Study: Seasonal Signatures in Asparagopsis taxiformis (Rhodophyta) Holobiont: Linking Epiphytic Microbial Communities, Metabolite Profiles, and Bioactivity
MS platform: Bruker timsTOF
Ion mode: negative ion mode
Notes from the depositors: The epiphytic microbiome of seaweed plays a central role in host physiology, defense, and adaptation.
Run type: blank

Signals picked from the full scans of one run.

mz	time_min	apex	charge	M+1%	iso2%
479.3745	9.24	1.2e3	-	-	-
489.1918	9.41	1.6e3	-	-	-
347.2996	9.41	1.6e3	-	-	-
435.2604	9.44	1.2e3	-	-	-
366.2677	9.44	1.1e3	-	-	-
457.2588	9.63	1.3e3	-	-	-
236.1059	9.72	1.5e3	-	-	-
613.3293	9.72	1.4e3	-	-	-
423.0280	9.72	1.2e3	-	-	-
473.2749	9.75	1.1e3	-	-	-
218.8315	9.77	1.5e3	-	-	-
565.2469	9.79	1.3e3	-	-	-
343.2681	9.79	1.3e3	-	-	-
421.2817	9.85	1.6e3	-	-	-
353.3428	9.85	1.1e3	-	-	-
669.3209	9.88	1.6e3	-	-	-
367.1636	9.92	1.6e3	-	-	-
366.2682	9.98	1.3e3	-	-	-
496.2824	10.00	1.4e3	-	-	-
623.2157	10.00	1.3e3	-	-	-
737.4968	10.03	1.6e3	-	-	-
677.2833	10.03	1.5e3	-	-	-
476.2762	10.08	1.5e3	-	-	-
383.3165	10.12	1.6e3	-	-	-
279.2335	10.17	1.4e3	-	-	-
129.0558	10.17	1.1e3	-	-	-
562.4549	10.20	1.4e3	-	-	-
585.5291	10.29	1.2e3	-	-	-
368.3619	10.36	1.2e3	-	-	-
623.4544	10.42	1.4e3	-	-	-
819.3111	10.45	1.5e3	-	-	-
556.2693	10.45	1.3e3	-	-	-
130.9929	10.45	1.1e3	-	-	-
366.2677	10.48	1.4e3	-	-	-
102.9570	10.51	1.6e3	-	-	-
489.3808	10.51	1.2e3	-	-	-
420.1537	10.55	1.6e3	-	-	-
530.4657	10.55	1.3e3	-	-	-
839.5449	10.55	1.3e3	-	-	-
725.4128	10.58	1.4e3	-	-	-
555.3101	10.58	1.4e3	-	-	-
410.2662	10.61	1.3e3	-	-	-
713.4276	10.64	1.5e3	-	-	-
525.3553	10.64	1.2e3	-	-	-
469.2878	10.67	1.5e3	-	-	-
545.2107	10.67	1.4e3	-	-	-
779.5167	10.67	1.4e3	-	-	-
545.4588	10.67	1.3e3	-	-	-
697.5259	10.67	1.3e3	-	-	-
194.9062	10.67	1.3e3	-	-	-
115.0403	10.67	1.2e3	-	-	-
884.5475	10.67	1.2e3	-	-	-
666.3082	10.70	1.6e3	-	-	-
633.5062	10.70	1.5e3	-	-	-
742.6552	10.70	1.4e3	-	-	-
487.3656	10.70	1.3e3	-	-	-
629.4927	10.70	1.3e3	-	-	-
717.5735	10.73	1.6e3	-	-	-
523.3393	10.73	1.6e3	-	-	-
553.3121	10.73	1.5e3	-	-	-
733.4358	10.73	1.5e3	-	-	-
528.4440	10.73	1.5e3	-	-	-
723.4979	10.73	1.4e3	-	-	-
421.2810	10.73	1.3e3	-	-	-
657.5599	10.73	1.3e3	-	-	-
633.2878	10.73	1.2e3	-	-	-
681.4851	10.73	1.2e3	-	-	-
802.5742	10.77	1.3e3	-	-	-
984.3856	10.80	1.5e3	-	-	-
563.4332	10.80	1.5e3	-	-	-
115.0767	10.80	1.4e3	-	-	-
702.3036	10.83	1.2e3	-	-	-
101.9337	10.86	1.5e3	-	-	-
816.5926	10.89	1.2e3	-	-	-
680.4781	10.92	1.5e3	-	-	-
325.1849	10.95	1.6e3	-	-	-
425.1862	10.95	1.5e3	-	-	-
368.3618	10.95	1.5e3	-	-	-
196.8431	10.95	1.5e3	-	-	-
288.7792	10.95	1.4e3	-	-	-
435.2977	10.95	1.2e3	-	-	-
531.3735	10.98	1.6e3	-	-	-
451.4523	10.98	1.5e3	-	-	-
265.1488	10.98	1.5e3	-	-	-
747.5449	10.98	1.5e3	-	-	-
625.4003	10.98	1.4e3	-	-	-
218.8313	10.98	1.3e3	-	-	-
659.3352	10.98	1.3e3	-	-	-
239.1294	10.98	1.2e3	-	-	-
834.6800	10.98	1.2e3	-	-	-
779.5735	11.01	1.6e3	-	-	-
653.3595	11.01	1.5e3	-	-	-
732.5930	11.01	1.5e3	-	-	-
765.5120	11.01	1.3e3	-	-	-
302.9886	11.01	1.3e3	-	-	-
561.4891	11.01	1.2e3	-	-	-
775.5455	11.01	1.2e3	-	-	-
327.2742	11.04	1.5e3	-	-	-
124.9247	11.04	1.5e3	-	-	-
444.1431	11.04	1.4e3	-	-	-
562.4436	11.04	1.4e3	-	-	-
537.3522	11.04	1.4e3	-	-	-
214.8355	11.04	1.4e3	-	-	-
764.5162	11.04	1.3e3	-	-	-
749.5443	11.04	1.3e3	-	-	-
741.6453	11.04	1.2e3	-	-	-
158.9395	11.04	1.2e3	-	-	-
761.6211	11.04	1.2e3	-	-	-
171.1391	11.07	1.6e3	-	-	-
253.0938	11.07	1.6e3	-	-	-
549.4216	11.07	1.4e3	-	-	-
527.4471	11.07	1.3e3	-	-	-
766.5594	11.09	1.5e3	-	-	-
764.5796	11.09	1.5e3	-	-	-
700.6075	11.09	1.5e3	-	-	-
725.4555	11.11	1.5e3	-	-	-
130.9929	11.11	1.2e3	-	-	-
172.8434	11.13	1.5e3	-	-	-
297.0482	11.17	1.5e3	-	-	-
102.9572	11.17	1.5e3	-	-	-
250.1453	11.17	1.4e3	-	-	-
162.9828	11.24	1.2e3	-	-	-
359.0147	11.25	1.6e3	-	-	-
662.3286	11.34	1.5e3	-	-	-
505.3540	11.38	1.3e3	-	-	-
391.0213	11.43	1.4e3	-	-	-
556.3010	11.45	1.4e3	-	-	-
305.0033	11.47	1.4e3	-	-	-
679.2792	11.49	1.5e3	-	-	-
150.8868	11.63	1.6e3	-	-	-
216.8543	11.63	1.6e3	-	-	-
176.8846	11.63	1.3e3	-	-	-
300.8753	11.67	1.5e3	-	-	-
137.8921	11.67	1.5e3	-	-	-
156.9437	11.69	1.6e3	-	-	-
356.8488	11.69	1.5e3	-	-	-
256.8481	11.69	1.1e3	-	-	-
436.8222	11.70	1.5e3	-	-	-
416.8148	11.70	1.4e3	-	-	-
132.9004	11.72	1.6e3	-	-	-
196.8698	11.74	1.5e3	-	-	-
368.8380	11.84	1.5e3	-	-	-
410.8229	11.88	1.4e3	-	-	-
408.8292	11.91	1.5e3	-	-	-
450.8310	11.96	1.4e3	-	-	-
162.8935	12.00	1.4e3	-	-	-
240.8712	12.02	1.6e3	-	-	-
328.8896	12.02	1.5e3	-	-	-
668.7665	12.04	1.5e3	-	-	-
159.8942	12.04	1.2e3	-	-	-
428.8387	12.06	1.6e3	-	-	-
498.8203	12.06	1.6e3	-	-	-
238.8705	12.06	1.4e3	-	-	-
662.7687	12.08	1.6e3	-	-	-
331.8945	12.10	1.6e3	-	-	-
609.7908	12.10	1.3e3	-	-	-
192.9115	12.12	1.6e3	-	-	-
732.7534	12.12	1.6e3	-	-	-
395.8512	12.14	1.6e3	-	-	-
573.8093	12.14	1.2e3	-	-	-
779.7317	12.16	1.6e3	-	-	-
596.7850	12.18	1.6e3	-	-	-
526.8301	12.18	1.5e3	-	-	-
626.7903	12.18	1.4e3	-	-	-
864.7160	12.18	1.3e3	-	-	-
791.7405	12.19	1.5e3	-	-	-
348.3881	12.19	1.5e3	-	-	-
534.8175	12.19	1.4e3	-	-	-
368.3847	12.19	1.3e3	-	-	-
648.7685	12.19	1.3e3	-	-	-
608.7921	12.21	1.6e3	-	-	-
799.7260	12.21	1.3e3	-	-	-
314.9008	12.23	1.4e3	-	-	-
661.7746	12.24	1.4e3	-	-	-
690.7608	12.24	1.4e3	-	-	-
576.8068	12.26	1.1e3	-	-	-
402.8692	12.28	1.6e3	-	-	-
160.9496	12.30	1.6e3	-	-	-
638.7721	12.31	1.5e3	-	-	-
393.8611	12.31	1.3e3	-	-	-
425.8492	12.33	1.6e3	-	-	-
450.8364	12.35	1.3e3	-	-	-
555.8090	12.36	1.6e3	-	-	-
178.9631	12.36	1.5e3	-	-	-
303.9093	12.36	1.2e3	-	-	-
428.8521	12.38	1.2e3	-	-	-
482.8300	12.40	1.4e3	-	-	-
446.8407	12.45	1.6e3	-	-	-
328.8847	12.54	1.4e3	-	-	-
386.8473	12.57	1.3e3	-	-	-
364.8712	12.60	1.5e3	-	-	-
404.8527	12.62	1.5e3	-	-	-
472.8187	12.66	1.3e3	-	-	-
406.8494	12.66	1.3e3	-	-	-
300.8856	12.71	1.6e3	-	-	-
340.8775	12.74	1.1e3	-	-	-
198.9369	12.76	1.6e3	-	-	-
452.8171	12.76	1.2e3	-	-	-
142.9962	12.88	1.5e3	-	-	-
420.8273	13.00	1.4e3	-	-	-
172.9584	13.12	1.4e3	-	-	-
304.9020	13.46	1.2e3	-	-	-
154.9478	13.46	1.2e3	-	-	-
452.8147	13.51	1.5e3	-	-	-
291.8965	13.60	1.6e3	-	-	-
246.9428	13.60	1.4e3	-	-	-
184.9682	13.62	1.3e3	-	-	-
311.8930	13.67	1.6e3	-	-	-
416.8998	13.67	1.4e3	-	-	-
343.0634	13.71	1.6e3	-	-	-
321.0812	13.71	1.5e3	-	-	-
472.9897	13.73	1.6e3	-	-	-
546.8256	13.79	1.6e3	-	-	-
540.8175	13.81	1.1e3	-	-	-
522.8068	13.84	1.5e3	-	-	-
116.9726	13.91	1.4e3	-	-	-
184.9682	13.93	1.5e3	-	-	-
156.9213	14.18	1.3e3	-	-	-
535.2124	14.32	1.5e3	-	-	-
405.1570	14.35	1.1e3	-	-	-
343.2677	14.37	1.6e3	-	-	-
312.2913	14.40	1.6e3	-	-	-
512.3619	14.40	1.4e3	-	-	-
236.1061	14.40	1.2e3	-	-	-
617.4826	14.42	1.6e3	-	-	-
679.5484	14.42	1.6e3	-	-	-
116.9623	14.44	1.6e3	-	-	-
495.3679	14.44	1.4e3	-	-	-
419.1513	14.44	1.4e3	-	-	-
587.3396	14.52	1.3e3	-	-	-
299.0445	14.52	1.3e3	-	-	-
702.5970	14.54	1.3e3	-	-	-
240.0795	14.72	1.4e3	-	-	-
